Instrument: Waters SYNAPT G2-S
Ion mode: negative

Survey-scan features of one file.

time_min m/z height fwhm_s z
5.24 274.108 2.3e3 12 -
5.30 477.094 4.2e4 20 1
5.30 243.121 2.4e4 16 1
5.30 499.075 1.4e4 15 1
5.30 265.102 1.1e4 16 -
5.30 455.147 1.1e4 16 1
5.30 361.144 6.8e3 16 1
5.30 245.046 3.4e3 16 -
5.30 229.015 3.3e3 16 -
5.30 360.233 2.8e3 15 -
5.30 567.060 2.1e3 25 -
5.35 263.125 9.2e3 23 -
5.35 273.167 6.8e3 28 -
5.35 199.095 4.3e3 15 -
5.35 347.165 2.7e3 20 -
5.35 272.093 2.6e3 20 -
5.35 239.090 2.6e3 28 -
5.43 407.183 2.7e3 16 -
5.49 174.954 3.4e3 81 -
5.49 285.040 2.4e3 16 -
5.57 405.168 4.2e3 16 -
5.57 112.985 2.7e3 48 -
5.63 199.095 2.5e4 16 -
5.63 221.077 1.4e4 25 1
5.63 409.178 8.0e3 16 1
5.63 383.163 5.7e3 16 -
5.63 274.107 4.0e3 16 -
5.63 203.126 3.7e3 15 -
5.63 539.236 2.7e3 16 -
5.63 185.116 2.3e3 53 -
5.70 439.151 3.3e5 12 1
5.70 461.132 8.0e4 12 -
5.70 445.179 3.4e3 28 -
5.70 385.161 3.0e3 15 1
5.70 383.127 2.4e3 28 -
5.76 473.134 1.0e5 12 1
5.76 495.115 1.6e4 12 -
5.76 449.193 6.7e3 20 1
5.76 407.182 5.2e3 25 -
5.76 401.137 4.1e3 20 1
